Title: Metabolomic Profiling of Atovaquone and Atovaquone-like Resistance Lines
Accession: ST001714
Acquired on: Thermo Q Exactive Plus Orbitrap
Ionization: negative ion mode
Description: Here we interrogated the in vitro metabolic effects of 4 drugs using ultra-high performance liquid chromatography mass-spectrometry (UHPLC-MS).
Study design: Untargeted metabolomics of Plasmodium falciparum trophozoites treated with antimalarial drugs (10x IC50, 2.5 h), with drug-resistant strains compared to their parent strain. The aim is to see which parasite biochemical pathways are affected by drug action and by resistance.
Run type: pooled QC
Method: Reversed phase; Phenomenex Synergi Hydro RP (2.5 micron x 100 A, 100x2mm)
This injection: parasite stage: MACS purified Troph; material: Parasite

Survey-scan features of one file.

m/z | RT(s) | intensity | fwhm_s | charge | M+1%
593.381 | 1114 | 1.3e5 | 5 | 1 | 30
550.386 | 1114 | 9.8e4 | 7 | - | -
277.192 | 1114 | 9.0e4 | 9 | - | -
316.908 | 1115 | 6.1e5 | 5 | 1 | 7
401.215 | 1115 | 1.6e5 | 8 | - | -
553.386 | 1115 | 1.5e5 | 5 | - | -
360.293 | 1115 | 1.4e5 | 7 | - | -
498.355 | 1115 | 9.7e4 | 7 | 1 | 40
402.212 | 1115 | 3.5e5 | 7 | 1 | 16
341.209 | 1115 | 1.9e5 | 7 | 1 | 23
290.198 | 1115 | 1.7e5 | 8 | - | -
346.224 | 1115 | 1.2e5 | 9 | - | -
356.281 | 1115 | 1.2e5 | 12 | - | -
281.187 | 1115 | 1.0e5 | 21 | - | -
384.312 | 1116 | 1.1e5 | 11 | 1 | 24
381.276 | 1117 | 1.4e5 | 8 | 1 | 23
397.308 | 1117 | 4.5e5 | 8 | 1 | 23
373.263 | 1117 | 3.1e5 | 7 | 1 | 21
301.213 | 1117 | 2.9e5 | 9 | 1 | 14
257.187 | 1117 | 2.5e5 | 15 | - | -
264.137 | 1117 | 1.7e5 | 16 | - | -
337.287 | 1117 | 8.6e4 | 8 | - | -
370.224 | 1118 | 1.6e5 | 8 | 1 | 20
540.402 | 1118 | 1.5e5 | 12 | 1 | 32
262.181 | 1118 | 1.2e5 | 26 | - | -
379.224 | 1118 | 1.0e5 | 7 | - | -
373.141 | 1118 | 1.1e5 | 6 | - | -
372.276 | 1119 | 1.4e5 | 6 | - | -
383.292 | 1119 | 1.4e5 | 7 | 1 | 25
479.386 | 1119 | 1.2e5 | 5 | 1 | 30
404.227 | 1119 | 1.1e5 | 7 | - | -
390.227 | 1120 | 9.3e4 | 7 | - | -
305.174 | 1120 | 3.0e5 | 5 | 1 | 18
441.334 | 1120 | 2.5e5 | 6 | 1 | 26
481.402 | 1120 | 2.5e5 | 6 | 1 | 29
303.193 | 1120 | 1.2e5 | 15 | - | -
426.323 | 1120 | 1.1e5 | 10 | 1 | 26
424.307 | 1121 | 2.7e5 | 6 | 1 | 24
269.140 | 1121 | 1.5e5 | 7 | - | -
425.339 | 1121 | 5.6e5 | 5 | 1 | 28
442.318 | 1121 | 1.1e5 | 8 | 1 | 24
510.391 | 1122 | 1.7e5 | 7 | 1 | 32
326.198 | 1123 | 4.3e5 | 14 | 1 | 18
318.184 | 1123 | 2.2e5 | 8 | 1 | 20
283.239 | 1123 | 1.8e5 | 7 | 1 | 20
298.166 | 1123 | 1.5e5 | 13 | - | -
319.216 | 1123 | 3.6e5 | 6 | 1 | 15
388.233 | 1123 | 2.0e5 | 7 | 1 | 17
371.292 | 1123 | 1.0e5 | 15 | - | -
427.986 | 1123 | 1.0e5 | 5 | - | -
351.229 | 1123 | 9.7e4 | 8 | - | -
371.256 | 1124 | 2.7e5 | 11 | 1 | 21
293.164 | 1124 | 1.3e5 | 7 | - | -
293.187 | 1124 | 1.0e5 | 9 | - | -
366.302 | 1124 | 6.5e5 | 6 | 1 | 22
327.229 | 1124 | 4.2e5 | 7 | 1 | 17
347.211 | 1124 | 1.5e5 | 7 | - | -
317.208 | 1124 | 1.3e5 | 7 | - | -
461.182 | 1124 | 1.2e5 | 7 | 1 | 29
406.279 | 1124 | 8.8e4 | 33 | - | -
311.234 | 1125 | 1.8e5 | 29 | 1 | 18
310.275 | 1125 | 1.5e5 | 7 | 1 | 24
291.185 | 1125 | 1.1e5 | 15 | - | -
251.213 | 1126 | 1.6e5 | 7 | 1 | 16
342.302 | 1126 | 4.8e5 | 7 | 1 | 21
250.181 | 1126 | 1.2e5 | 19 | - | -
251.096 | 1127 | 1.5e5 | 5 | - | -
302.197 | 1127 | 6.2e5 | 7 | 1 | 17
315.229 | 1127 | 4.8e5 | 22 | 1 | 18
255.208 | 1127 | 1.4e5 | 15 | - | -
345.240 | 1127 | 1.4e5 | 12 | - | -
308.260 | 1127 | 1.2e5 | 6 | - | -
338.198 | 1127 | 1.0e5 | 41 | - | -
938.245 | 1127 | 8.6e4 | 20 | - | -
467.161 | 1127 | 8.5e4 | 5 | - | -
445.187 | 1128 | 6.3e5 | 6 | 1 | 25
252.197 | 1128 | 2.4e5 | 10 | 1 | 17
335.211 | 1129 | 5.4e5 | 7 | 1 | 14
350.198 | 1129 | 1.3e5 | 7 | 1 | 18
271.203 | 1129 | 8.6e4 | 21 | - | -
334.250 | 1129 | 4.1e5 | 6 | 1 | 23
384.240 | 1129 | 1.7e5 | 18 | 1 | 25
278.153 | 1129 | 1.2e5 | 8 | - | -
508.376 | 1129 | 1.2e5 | 8 | 1 | 29
368.317 | 1130 | 3.3e5 | 6 | 1 | 23
317.200 | 1130 | 2.8e5 | 6 | 1 | 16
324.179 | 1130 | 2.4e5 | 7 | 1 | 17
937.242 | 1130 | 1.6e5 | 22 | - | -
524.407 | 1130 | 1.2e5 | 6 | 1 | 30
541.386 | 1130 | 1.2e5 | 6 | 1 | 35
542.418 | 1130 | 1.1e5 | 6 | 1 | 34
469.329 | 1130 | 2.8e5 | 8 | 1 | 29
485.360 | 1130 | 2.7e5 | 5 | 1 | 28
347.205 | 1130 | 1.7e5 | 7 | - | -
329.245 | 1131 | 5.6e5 | 8 | 1 | 17
348.201 | 1131 | 3.5e5 | 8 | 1 | 12
318.192 | 1131 | 1.3e5 | 8 | - | -
553.386 | 1131 | 2.9e5 | 5 | 1 | 29
357.276 | 1131 | 2.3e5 | 8 | 1 | 21
416.227 | 1131 | 2.2e5 | 6 | 1 | 17
537.355 | 1131 | 1.5e5 | 7 | 1 | 31
308.187 | 1131 | 1.4e5 | 13 | - | -
305.201 | 1131 | 1.1e5 | 6 | - | -
434.311 | 1131 | 1.1e5 | 6 | - | -
621.413 | 1131 | 1.1e5 | 5 | 1 | 33
372.220 | 1132 | 2.3e5 | 6 | 1 | 19
392.206 | 1132 | 1.8e5 | 7 | 1 | 19
346.179 | 1132 | 1.3e5 | 6 | - | -
250.218 | 1132 | 1.2e5 | 6 | - | -
415.231 | 1132 | 1.1e5 | 6 | - | -
321.213 | 1132 | 1.0e5 | 6 | 1 | 35
365.245 | 1133 | 4.6e5 | 6 | 1 | 19
381.276 | 1133 | 3.8e5 | 8 | 1 | 24
295.155 | 1133 | 8.7e4 | 6 | - | -
444.973 | 1134 | 3.6e5 | 6 | - | -
395.328 | 1134 | 2.7e5 | 6 | 1 | 23
394.294 | 1134 | 1.7e5 | 6 | 1 | 21
362.255 | 1134 | 1.7e5 | 8 | 1 | 18
373.312 | 1134 | 1.6e5 | 6 | - | -
332.244 | 1134 | 1.5e5 | 6 | - | -
471.344 | 1134 | 1.4e5 | 12 | 1 | 29
418.316 | 1134 | 1.4e5 | 6 | - | -
346.260 | 1134 | 1.1e5 | 13 | - | -
315.181 | 1134 | 8.6e4 | 6 | - | -
267.160 | 1135 | 1.9e5 | 14 | - | -
455.313 | 1136 | 2.6e5 | 9 | 1 | 25
264.137 | 1136 | 2.6e5 | 6 | 1 | 14
275.187 | 1136 | 2.0e5 | 8 | - | -
541.459 | 1136 | 1.5e5 | 5 | 1 | 36
286.203 | 1136 | 4.1e5 | 18 | - | -
579.511 | 1136 | 2.4e5 | 4 | 1 | 40
521.360 | 1136 | 1.3e5 | 8 | - | -
577.423 | 1136 | 1.2e5 | 5 | - | -
382.260 | 1136 | 1.1e5 | 8 | - | -
384.312 | 1136 | 1.1e5 | 13 | - | -
302.190 | 1137 | 5.6e5 | 6 | 1 | 24
330.184 | 1137 | 2.0e5 | 6 | 1 | 19
304.213 | 1137 | 1.4e5 | 8 | - | -
408.312 | 1137 | 1.2e5 | 5 | 1 | 29
426.323 | 1137 | 1.1e5 | 10 | - | -
493.365 | 1137 | 3.9e5 | 6 | 1 | 29
359.211 | 1137 | 1.2e5 | 11 | 1 | 31
451.318 | 1137 | 8.6e4 | 9 | - | -
353.281 | 1138 | 4.1e5 | 8 | 1 | 22
399.250 | 1138 | 2.1e5 | 9 | 1 | 20
323.234 | 1138 | 1.9e5 | 12 | 1 | 21
391.274 | 1138 | 1.1e5 | 9 | - | -
385.308 | 1139 | 3.5e5 | 7 | 1 | 22
320.200 | 1139 | 2.1e5 | 16 | 1 | 20
509.396 | 1139 | 2.1e5 | 7 | 1 | 28
521.396 | 1139 | 9.1e4 | 5 | - | -
537.391 | 1139 | 1.1e5 | 8 | - | -
890.160 | 1139 | 9.1e4 | 6 | - | -
316.169 | 1140 | 1.2e5 | 16 | - | -
284.223 | 1140 | 4.2e5 | 19 | 1 | 18
328.213 | 1140 | 3.6e5 | 56 | 1 | 18
525.391 | 1140 | 1.3e5 | 7 | 1 | 23
434.266 | 1141 | 4.8e5 | 5 | 1 | 26
357.240 | 1141 | 3.9e5 | 12 | 1 | 19
355.224 | 1141 | 3.3e5 | 12 | 1 | 19
522.355 | 1141 | 2.7e5 | 9 | 1 | 32
374.245 | 1141 | 2.5e5 | 5 | 1 | 25
407.256 | 1141 | 2.3e5 | 5 | 1 | 26
297.219 | 1141 | 2.3e5 | 25 | 1 | 18
279.208 | 1141 | 2.0e5 | 7 | 1 | 16
372.239 | 1141 | 1.8e5 | 17 | 1 | 17
526.386 | 1141 | 1.8e5 | 10 | 1 | 29
368.245 | 1141 | 1.7e5 | 23 | - | -
511.376 | 1141 | 1.4e5 | 44 | - | -
550.386 | 1141 | 1.3e5 | 11 | 1 | 34
285.219 | 1141 | 1.2e5 | 28 | - | -
467.109 | 1141 | 1.2e5 | 31 | - | -
538.386 | 1141 | 1.1e5 | 9 | - | -
380.292 | 1141 | 1.1e5 | 6 | - | -
381.240 | 1141 | 1.0e5 | 40 | - | -
343.225 | 1141 | 1.0e5 | 9 | - | -
308.235 | 1141 | 9.7e4 | 6 | - | -
333.195 | 1141 | 9.3e4 | 8 | - | -
484.412 | 1141 | 9.1e4 | 5 | - | -
330.229 | 1141 | 4.5e5 | 8 | 1 | 19
331.180 | 1141 | 4.0e5 | 9 | - | -
314.234 | 1141 | 3.5e5 | 8 | 1 | 18
318.229 | 1141 | 2.2e5 | 6 | 1 | 16
253.145 | 1141 | 2.0e5 | 6 | 1 | 15
352.250 | 1141 | 1.8e5 | 7 | - | -
366.229 | 1141 | 1.5e5 | 24 | - | -
333.177 | 1141 | 1.1e5 | 7 | - | -
471.381 | 1141 | 1.1e5 | 6 | - | -
456.017 | 1141 | 9.4e4 | 5 | - | -
460.029 | 1142 | 1.3e5 | 5 | - | -
341.209 | 1142 | 9.6e4 | 12 | - | -
402.007 | 1143 | 5.1e5 | 5 | 1 | 9
444.054 | 1143 | 2.6e5 | 5 | - | -
335.211 | 1143 | 4.1e5 | 10 | 1 | 15
391.978 | 1143 | 4.0e5 | 5 | - | -
309.171 | 1143 | 2.2e5 | 9 | 1 | 20
592.397 | 1143 | 1.7e5 | 5 | 1 | 34
393.975 | 1143 | 1.2e5 | 5 | - | -
345.195 | 1143 | 9.6e4 | 7 | - | -
315.201 | 1143 | 8.5e4 | 14 | - | -
